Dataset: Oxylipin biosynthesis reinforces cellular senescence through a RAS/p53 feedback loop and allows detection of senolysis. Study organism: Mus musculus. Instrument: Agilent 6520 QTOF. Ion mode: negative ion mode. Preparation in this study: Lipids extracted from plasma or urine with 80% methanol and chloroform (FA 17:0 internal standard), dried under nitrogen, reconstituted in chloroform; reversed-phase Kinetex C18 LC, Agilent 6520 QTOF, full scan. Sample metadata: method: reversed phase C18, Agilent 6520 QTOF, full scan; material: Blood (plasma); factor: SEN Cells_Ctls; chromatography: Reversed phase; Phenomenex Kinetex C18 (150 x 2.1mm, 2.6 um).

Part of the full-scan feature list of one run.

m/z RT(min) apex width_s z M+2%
969.620 26.53 1.1e3 10 - -
335.295 26.53 8.9e2 5 - -
917.586 26.53 8.8e2 11 - -
764.539 26.53 8.8e2 28 - -
761.535 26.53 8.1e2 6 - -
428.219 26.54 1.7e3 30 - -
766.547 26.54 1.3e3 13 - -
432.144 26.54 1.2e3 37 - -
724.534 26.54 1.1e3 17 - -
651.503 26.54 8.5e2 9 - -
656.427 26.56 2.3e3 43 - -
171.100 26.56 1.8e3 10 - -
772.574 26.56 1.3e3 21 - -
84.012 26.56 1.3e3 73 - -
884.540 26.58 2.0e3 22 - -
509.409 26.58 1.8e3 9 - -
737.541 26.58 1.7e3 57 - -
796.556 26.58 1.2e3 13 - -
681.498 26.58 1.1e3 24 - -
493.410 26.59 1.6e3 26 - -
495.427 26.59 1.4e3 9 - -
223.166 26.59 1.1e3 6 - -
159.071 26.59 1.1e3 11 - -
753.566 26.59 8.9e2 9 - -
577.488 26.61 1.1e3 9 - -
181.122 26.61 1.1e3 7 - -
623.495 26.61 1.0e3 18 - -
163.110 26.61 9.2e2 40 - -
703.593 26.63 2.4e3 60 - -
1045.591 26.63 2.3e3 9 1 -
832.509 26.63 1.4e3 55 - -
885.541 26.63 1.3e3 9 - -
429.223 26.63 1.0e3 24 - -
437.371 26.64 1.3e3 7 - -
609.494 26.64 1.1e3 10 - -
693.563 26.64 9.2e2 9 - -
393.300 26.64 9.0e2 8 - -
947.586 26.64 7.8e2 13 - -
768.864 26.66 1.4e3 234 - -
179.106 26.66 1.2e3 6 - -
121.065 26.66 8.6e2 15 - -
857.604 26.68 2.0e3 19 - -
873.566 26.68 1.7e3 9 - -
411.318 26.68 1.2e3 6 - -
863.617 26.68 1.1e3 10 - -
449.319 26.68 1.0e3 4 - -
865.616 26.68 9.3e2 6 - -
397.321 26.68 8.0e2 11 - -
523.423 26.73 1.8e3 4 - -
241.146 26.73 1.7e3 12 - -
229.164 26.73 1.5e3 15 - -
1049.159 26.73 1.1e3 15 - -
381.343 26.73 1.0e3 7 - -
779.567 26.73 9.8e2 12 - -
595.498 26.75 1.1e3 15 - -
591.481 26.75 1.0e3 8 - -
623.485 26.75 9.5e2 10 - -
465.402 26.76 1.9e3 19 - -
165.124 26.76 1.7e3 11 - -
721.560 26.76 8.4e2 11 - -
200.121 26.78 1.7e3 19 - -
501.410 26.78 1.6e3 18 - -
784.521 26.78 1.4e3 11 - -
753.519 26.78 1.4e3 24 - -
738.527 26.78 1.4e3 6 - -
533.390 26.78 1.2e3 15 - -
679.557 26.78 1.0e3 12 - -
211.131 26.80 1.9e3 10 - -
465.407 26.80 1.7e3 7 - -
197.151 26.80 1.6e3 15 - -
479.403 26.80 1.2e3 13 - -
607.508 26.80 1.2e3 9 - -
1055.937 26.80 9.9e2 7 - -
477.395 26.80 8.5e2 10 - -
185.081 26.81 1.0e3 14 - -
187.062 26.81 9.8e2 11 - -
519.427 26.81 8.0e2 18 - -
257.157 26.83 1.7e3 16 - -
841.574 26.83 1.6e3 12 - -
996.192 26.83 1.4e3 22 - -
313.079 26.83 1.3e3 12 - -
870.593 26.83 1.3e3 11 - -
752.558 26.83 1.2e3 19 - -
760.519 26.83 1.2e3 23 - -
359.309 26.83 1.1e3 27 - -
157.086 26.85 2.1e3 41 - -
609.504 26.85 1.3e3 10 - -
353.336 26.85 1.1e3 14 - -
832.524 26.85 8.2e2 15 - -
709.559 26.85 7.8e2 9 - -
494.268 26.86 1.2e3 42 - -
114.064 26.86 8.3e2 15 - -
325.307 26.88 2.2e3 64 - -
821.604 26.88 2.0e3 15 - -
843.525 26.88 1.4e3 15 - -
727.268 26.88 1.4e3 30 - -
724.529 26.88 1.2e3 11 - -
329.183 26.88 1.2e3 9 - -
709.943 26.88 1.1e3 94 - -
649.518 26.88 1.0e3 8 - -
